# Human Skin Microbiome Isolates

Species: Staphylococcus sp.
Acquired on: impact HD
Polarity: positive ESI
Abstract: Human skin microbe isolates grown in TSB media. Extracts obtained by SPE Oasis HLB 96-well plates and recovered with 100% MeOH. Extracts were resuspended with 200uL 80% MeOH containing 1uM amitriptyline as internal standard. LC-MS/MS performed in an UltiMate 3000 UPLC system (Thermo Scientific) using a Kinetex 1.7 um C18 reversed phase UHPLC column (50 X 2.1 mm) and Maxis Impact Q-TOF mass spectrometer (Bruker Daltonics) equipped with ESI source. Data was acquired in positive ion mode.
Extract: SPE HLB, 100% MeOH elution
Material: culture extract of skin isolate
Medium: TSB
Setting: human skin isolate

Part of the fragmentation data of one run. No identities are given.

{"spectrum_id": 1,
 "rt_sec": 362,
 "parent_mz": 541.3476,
 "mz": [81.0330,83.0483,85.0645,95.0518,97.0665,98.9510,109.0685,111.0855,123.0869,154.9845,172.9969,247.0409,256.2469,295.2841,311.2816,369.3271,370.3307,371.3332],
 "RelativeIntensity": [0.014,0.013,0.031,0.028,0.016,0.090,0.020,0.014,0.013,0.146,0.067,0.010,0.014,0.017,0.011,1.000,0.332,0.053]}

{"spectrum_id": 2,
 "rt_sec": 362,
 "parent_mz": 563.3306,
 "mz": [85.0652,120.9357,176.9688,177.9699,194.9813,195.9841,196.9859,269.0247,282.2650,368.3419,369.3271,370.3300,371.3333,409.3187,471.2779,472.2862,489.2925,545.3170,546.3207,563.3300],
 "RelativeIntensity": [0.041,0.028,0.499,0.031,1.000,0.050,0.027,0.161,0.040,0.029,0.615,0.280,0.021,0.033,0.211,0.090,0.063,0.102,0.039,0.817]}

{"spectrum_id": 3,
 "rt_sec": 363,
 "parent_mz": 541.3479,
 "mz": [71.0469,85.0659,95.0518,97.0649,98.9503,109.0688,111.0830,123.0853,154.9839,172.9966,211.0160,247.0345,256.2487,284.2802,311.2874,313.2992,331.3110,369.3276,370.3299,371.3339,449.3012,497.2710],
 "RelativeIntensity": [0.013,0.016,0.019,0.020,0.119,0.029,0.022,0.013,0.121,0.062,0.012,0.014,0.011,0.023,0.011,0.015,0.010,1.000,0.318,0.024,0.011,0.012]}

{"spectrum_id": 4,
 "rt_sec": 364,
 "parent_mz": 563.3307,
 "mz": [85.0676,176.9689,194.9804,195.9863,199.1265,269.0256,311.2829,368.3416,369.3283,370.3298,371.3351,471.2767,472.2866,489.2913,545.3147,546.3265,563.3294],
 "RelativeIntensity": [0.049,0.379,1.000,0.044,0.047,0.090,0.083,0.199,0.589,0.135,0.051,0.145,0.090,0.081,0.078,0.040,0.864]}

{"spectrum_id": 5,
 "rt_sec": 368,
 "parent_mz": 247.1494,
 "mz": [70.0251,98.0262,103.0208,107.0282,120.0498,124.0571,125.0597,148.0599,154.0482,165.0868],
 "RelativeIntensity": [0.045,0.110,0.046,0.087,0.271,1.000,0.061,0.238,0.161,0.067]}

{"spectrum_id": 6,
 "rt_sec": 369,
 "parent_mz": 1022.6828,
 "mz": [86.0608,199.1610,227.1550,326.2322,328.1758,338.2216,342.1950,356.2321,360.2038,423.2531,441.2642,442.2715,451.3120,452.3142,459.2777,469.3223,470.3302,554.3518,564.3979,582.4105,667.4405,681.4841,682.4833,685.4520,686.4521,909.5948,1004.6754,1022.6807],
 "RelativeIntensity": [0.196,0.144,0.309,0.134,0.200,0.314,0.153,0.221,0.164,0.125,0.582,0.131,0.302,0.138,0.159,0.332,0.164,0.264,0.161,0.465,0.195,0.151,0.116,1.000,0.385,0.154,0.151,0.878]}

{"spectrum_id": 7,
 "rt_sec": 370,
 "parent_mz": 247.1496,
 "mz": [83.0214,98.0275,105.0372,107.0287,120.0504,124.0574,148.0596,153.0455,154.0477,165.0890],
 "RelativeIntensity": [0.076,0.066,0.091,0.075,0.133,1.000,0.212,0.045,0.308,0.046]}

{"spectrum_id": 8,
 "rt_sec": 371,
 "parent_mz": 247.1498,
 "mz": [70.0257,98.0259,107.0263,120.0497,124.0571,125.0397,125.0603,148.0585,153.0384,154.0469,155.0486,165.0874,172.0873],
 "RelativeIntensity": [0.157,0.091,0.077,0.264,1.000,0.045,0.061,0.350,0.066,0.279,0.048,0.121,0.059]}

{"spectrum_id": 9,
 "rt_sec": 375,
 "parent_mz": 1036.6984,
 "mz": [86.0610,199.1600,227.1560,229.0988,328.1744,342.1946,352.2390,353.2417,360.2050,370.2514,441.2656,442.2688,459.2740,465.3296,483.3382,554.3527,578.4146,596.4265,597.4302,685.4519,686.4547,695.4991,696.5021,711.4575,810.5259,923.6067,1018.6814,1036.6992],
 "RelativeIntensity": [0.134,0.104,0.267,0.153,0.185,0.100,0.230,0.086,0.091,0.122,0.424,0.088,0.081,0.183,0.235,0.134,0.127,0.282,0.118,1.000,0.365,0.143,0.086,0.108,0.092,0.151,0.116,0.803]}

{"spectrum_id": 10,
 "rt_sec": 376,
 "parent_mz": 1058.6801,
 "mz": [1057.6959,1058.6796],
 "RelativeIntensity": [0.008,1.000]}

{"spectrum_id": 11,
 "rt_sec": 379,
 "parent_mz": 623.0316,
 "mz": [125.9613,269.9214,287.9325,289.9300,290.9131,291.9243,309.9396,329.9471,331.9419,333.9378,351.9498,352.9349,353.9462,373.9554,391.9659,393.9630,395.9600,413.9695,415.9655,455.9817,457.9775,475.9894,477.9843,478.9821,540.0038,541.0057,558.0154,623.0314],
 "RelativeIntensity": [0.044,0.054,0.056,0.075,0.041,0.046,0.041,0.051,0.123,0.048,0.100,0.043,0.045,0.038,0.039,0.247,0.041,0.156,0.152,0.227,0.060,0.241,0.437,0.037,1.000,0.101,0.344,0.814]}

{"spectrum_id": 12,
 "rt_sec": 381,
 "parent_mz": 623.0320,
 "mz": [125.9614,269.9208,287.9329,289.9295,290.9131,291.9250,311.9335,329.9470,331.9432,333.9361,349.9537,351.9492,353.9446,373.9548,391.9675,393.9620,395.9601,413.9701,415.9654,455.9814,457.9802,475.9891,477.9844,540.0034,541.0063,558.0148,623.0314],
 "RelativeIntensity": [0.043,0.053,0.041,0.071,0.047,0.039,0.037,0.037,0.121,0.035,0.035,0.090,0.041,0.042,0.040,0.241,0.047,0.142,0.140,0.191,0.065,0.237,0.412,1.000,0.109,0.313,0.815]}

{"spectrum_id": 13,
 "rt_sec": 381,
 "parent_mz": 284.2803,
 "mz": [88.0398,97.0301,100.0434,102.0581,116.0763,135.0923,284.2797],
 "RelativeIntensity": [0.087,0.040,0.084,0.105,0.068,0.041,1.000]}

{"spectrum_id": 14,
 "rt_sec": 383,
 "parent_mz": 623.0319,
 "mz": [125.9621,269.9212,287.9332,289.9290,290.9136,291.9243,309.9377,329.9453,331.9422,333.9375,349.9546,351.9500,352.9341,353.9437,373.9539,393.9623,395.9585,413.9703,415.9649,455.9814,457.9771,475.9892,477.9841,478.9815,540.0034,541.0075,558.0140,623.0310],
 "RelativeIntensity": [0.040,0.051,0.042,0.086,0.042,0.043,0.036,0.040,0.139,0.057,0.038,0.086,0.036,0.048,0.036,0.239,0.043,0.143,0.145,0.222,0.076,0.245,0.395,0.041,1.000,0.092,0.340,0.781]}

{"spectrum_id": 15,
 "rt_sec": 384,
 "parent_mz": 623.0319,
 "mz": [125.9617,269.9223,287.9330,289.9289,290.9146,291.9251,309.9375,311.9354,329.9471,331.9426,333.9379,351.9494,353.9467,373.9554,391.9646,393.9627,395.9584,413.9698,415.9659,455.9828,457.9778,475.9894,477.9846,540.0037,541.0056,558.0144,623.0314],
 "RelativeIntensity": [0.047,0.052,0.050,0.079,0.048,0.052,0.035,0.036,0.047,0.143,0.043,0.103,0.052,0.054,0.041,0.248,0.050,0.136,0.148,0.206,0.074,0.243,0.402,1.000,0.097,0.338,0.778]}

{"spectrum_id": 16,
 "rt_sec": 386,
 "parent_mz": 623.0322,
 "mz": [269.9215,287.9340,289.9295,290.9147,291.9245,311.9341,329.9471,331.9426,333.9371,351.9502,353.9461,373.9552,391.9675,393.9626,395.9574,413.9706,415.9659,455.9825,457.9802,475.9900,477.9845,540.0039,541.0059,558.0151,623.0319],
 "RelativeIntensity": [0.053,0.054,0.084,0.039,0.042,0.039,0.047,0.137,0.037,0.089,0.048,0.047,0.038,0.251,0.042,0.148,0.150,0.218,0.065,0.239,0.409,1.000,0.095,0.344,0.837]}

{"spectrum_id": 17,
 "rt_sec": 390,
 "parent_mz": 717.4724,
 "mz": [111.0872,123.0859,163.9820,178.8863,194.9805,195.9842,299.2455,523.4705,545.4574,549.4884,550.4838,551.5007,573.4841,671.4585,717.4747],
 "RelativeIntensity": [0.029,0.047,0.044,0.030,1.000,0.078,0.028,0.100,0.039,0.186,0.038,0.057,0.028,0.040,0.112]}

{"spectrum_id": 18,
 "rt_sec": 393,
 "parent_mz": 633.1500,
 "mz": [167.0317,194.9848,223.0443,224.0472,225.0292,226.0226,227.0229,281.0438,283.0351,284.9961,285.9955,286.9961,299.0504,300.0512,301.0455,303.0087,341.0077,355.0615,356.0599,357.0570,358.0545,359.0223,359.0615,360.0218,361.0179,372.0902,432.0929,633.1506],
 "RelativeIntensity": [0.045,0.033,0.095,0.035,0.041,0.032,0.053,0.046,0.042,0.063,0.034,0.078,0.069,0.048,0.091,0.023,0.031,0.104,0.105,0.231,0.077,0.029,0.032,0.026,0.057,0.031,0.029,1.000]}

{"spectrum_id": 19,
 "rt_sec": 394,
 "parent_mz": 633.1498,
 "mz": [75.0064,223.0438,224.0468,225.0227,227.0197,268.9810,281.0365,282.0405,283.0357,284.9963,285.9960,286.9931,287.9861,299.0505,300.0488,301.0451,355.0613,356.0606,357.0583,358.0587,359.0193,359.0517,360.0165,361.0168,362.0046,373.0895,431.0841,633.1500],
 "RelativeIntensity": [0.024,0.112,0.056,0.064,0.030,0.033,0.024,0.025,0.038,0.103,0.052,0.081,0.022,0.108,0.109,0.138,0.105,0.116,0.184,0.043,0.074,0.027,0.030,0.083,0.022,0.039,0.030,1.000]}

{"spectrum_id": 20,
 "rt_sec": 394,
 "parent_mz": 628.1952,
 "mz": [73.0086,149.0182,167.0301,207.0130,223.0443,224.0446,225.0242,266.9841,281.0358,284.9945,285.9963,286.9935,297.0667,299.0483,300.0473,301.0465,303.0069,341.0125,355.0596,356.0596,357.0577,359.0176,360.0175,361.0181,371.0911,372.0933,373.0858,625.0356],
 "RelativeIntensity": [0.079,0.098,0.068,0.059,0.497,0.130,0.339,0.162,0.134,0.433,0.145,0.097,0.056,0.458,0.101,0.113,0.070,0.067,1.000,0.394,0.164,0.289,0.089,0.074,0.188,0.081,0.057,0.126]}

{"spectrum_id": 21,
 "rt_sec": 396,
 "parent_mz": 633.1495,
 "mz": [167.0299,194.9831,223.0453,224.0450,225.0288,225.0421,226.0281,227.0163,266.9801,283.0359,284.9940,285.9963,286.9948,299.0477,300.0494,301.0458,302.0457,305.0069,355.0587,356.0622,357.0578,358.0597,359.0182,360.0144,361.0172,372.0869,373.0846,633.1511],
 "RelativeIntensity": [0.042,0.052,0.185,0.093,0.068,0.088,0.035,0.046,0.054,0.038,0.131,0.036,0.098,0.124,0.070,0.117,0.053,0.034,0.156,0.216,0.344,0.058,0.106,0.036,0.075,0.034,0.041,1.000]}

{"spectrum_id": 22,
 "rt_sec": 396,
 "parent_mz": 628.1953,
 "mz": [73.0080,91.0225,149.0174,167.0303,207.0112,223.0445,224.0446,225.0245,226.0254,266.9857,281.0354,284.9951,285.9970,286.9925,299.0495,300.0490,301.0447,303.0083,341.0069,355.0595,356.0603,357.0542,359.0182,360.0210,371.0924,372.0914,429.0845,625.0352],
 "RelativeIntensity": [0.149,0.086,0.071,0.085,0.074,0.522,0.162,0.302,0.067,0.118,0.146,0.552,0.180,0.072,0.639,0.141,0.125,0.096,0.073,1.000,0.406,0.180,0.334,0.110,0.135,0.068,0.092,0.170]}

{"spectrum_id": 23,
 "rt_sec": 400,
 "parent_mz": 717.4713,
 "mz": [107.0503,109.0685,176.9714,187.0373,194.9810,195.9845,299.2438,463.3560,523.4670,524.4730,545.4568,549.4875,550.5071,551.4989,577.5132,717.4769],
 "RelativeIntensity": [0.034,0.039,0.072,0.080,1.000,0.050,0.032,0.032,0.159,0.070,0.031,0.155,0.041,0.073,0.047,0.164]}

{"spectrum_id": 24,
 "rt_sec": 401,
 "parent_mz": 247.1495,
 "mz": [70.0267,98.0272,103.0216,107.0278,120.0504,124.0573,125.0602,148.0602,154.0477,165.0889,189.0908],
 "RelativeIntensity": [0.077,0.055,0.031,0.069,0.153,1.000,0.121,0.220,0.160,0.099,0.027]}

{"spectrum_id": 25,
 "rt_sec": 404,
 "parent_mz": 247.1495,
 "mz": [70.0236,83.0235,91.0187,98.0257,103.0203,107.0280,120.0494,124.0567,125.0601,148.0597,149.0563,153.0396,154.0488,165.0883,172.0915,189.0915],
 "RelativeIntensity": [0.044,0.061,0.032,0.029,0.039,0.074,0.139,1.000,0.056,0.327,0.030,0.058,0.120,0.119,0.033,0.037]}

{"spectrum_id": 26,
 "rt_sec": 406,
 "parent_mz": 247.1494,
 "mz": [83.0259,98.0257,107.0265,120.0499,124.0565,125.0584,144.0228,148.0599,149.0591,154.0464,165.0899,172.0840],
 "RelativeIntensity": [0.035,0.049,0.052,0.149,1.000,0.070,0.025,0.288,0.021,0.102,0.053,0.021]}

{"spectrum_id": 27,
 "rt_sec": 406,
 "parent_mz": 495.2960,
 "mz": [197.1033,495.2962],
 "RelativeIntensity": [0.026,1.000]}

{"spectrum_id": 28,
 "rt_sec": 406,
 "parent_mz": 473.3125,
 "mz": [120.0489,249.0515,251.0301,305.1165,306.1223,307.1017,339.3188,361.1832,362.1875,363.1661,417.2482,418.2495,471.3154],
 "RelativeIntensity": [0.049,0.349,0.149,0.719,0.120,0.091,0.103,1.000,0.325,0.180,0.112,0.049,0.076]}

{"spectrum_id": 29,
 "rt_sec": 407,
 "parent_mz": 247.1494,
 "mz": [70.0261,98.0264,103.0208,107.0275,120.0502,124.0564,125.0582,148.0595,153.0397,154.0484,165.0890,166.0929,172.0867],
 "RelativeIntensity": [0.023,0.032,0.036,0.045,0.142,1.000,0.056,0.264,0.025,0.094,0.073,0.030,0.027]}

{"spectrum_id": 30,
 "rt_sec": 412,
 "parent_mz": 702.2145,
 "mz": [73.0092,149.0179,167.0307,194.9816,223.0434,224.0461,225.0237,266.9839,281.0375,284.9963,285.9952,286.9901,297.0713,299.0487,300.0485,301.0439,341.0079,355.0615,356.0599,357.0592,359.0193,360.0181,361.0141,371.0920,429.0809,430.0800,509.4496,510.4542],
 "RelativeIntensity": [0.105,0.115,0.093,0.646,0.489,0.104,0.187,0.168,0.156,0.494,0.138,0.086,0.092,0.616,0.205,0.106,0.101,1.000,0.456,0.138,0.451,0.138,0.176,0.273,0.379,0.079,0.092,0.177]}
